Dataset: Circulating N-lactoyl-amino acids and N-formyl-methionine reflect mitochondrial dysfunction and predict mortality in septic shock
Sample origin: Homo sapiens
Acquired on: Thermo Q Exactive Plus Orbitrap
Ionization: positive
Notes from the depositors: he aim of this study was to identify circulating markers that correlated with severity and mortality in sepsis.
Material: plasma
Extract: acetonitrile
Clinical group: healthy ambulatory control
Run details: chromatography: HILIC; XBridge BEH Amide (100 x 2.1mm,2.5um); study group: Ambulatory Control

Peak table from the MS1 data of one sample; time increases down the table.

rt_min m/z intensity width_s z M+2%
3.01 341.156 1.4e5 10 1 -
3.01 494.285 9.3e4 32 1 -
3.01 173.078 9.1e4 10 - -
3.01 581.239 5.5e4 24 1 -
3.01 430.295 4.3e4 13 1 -
3.01 141.139 3.8e4 10 - -
3.01 288.087 3.7e4 19 - -
3.01 430.161 3.6e4 21 - -
3.01 121.028 3.2e4 28 - -
3.01 149.071 3.1e4 21 - -
3.01 312.126 3.0e4 10 - -
3.01 306.044 2.9e4 29 - -
3.03 136.062 1.9e5 11 - -
3.03 131.093 3.3e4 6 - -
3.05 107.967 1.0e5 33 - -
3.05 246.108 3.0e4 8 - -
3.07 224.029 7.0e5 20 1 -
3.07 171.063 1.3e5 9 - -
3.07 425.069 1.1e5 19 - -
3.07 145.076 1.0e5 13 - -
3.07 174.998 8.0e4 14 - -
3.07 309.007 7.1e4 19 - -
3.07 202.086 5.4e4 23 - -
3.07 531.219 3.7e4 23 - -
3.07 216.123 3.6e4 14 - -
3.07 199.001 3.4e4 25 - -
3.07 324.981 3.0e4 19 - -
3.09 305.197 5.2e5 9 1 -
3.09 269.126 3.1e5 6 1 -
3.09 104.992 1.5e5 15 - -
3.09 285.100 1.1e5 6 - -
3.09 441.124 3.8e4 5 - -
3.09 124.039 3.4e4 51 - -
3.11 295.066 4.2e5 6 - -
3.11 174.102 2.5e5 7 1 -
3.11 235.108 2.2e5 7 1 -
3.11 181.009 1.4e5 5 - -
3.11 308.183 1.2e5 10 - -
3.11 200.054 1.1e5 6 - -
3.11 281.988 1.0e5 6 - -
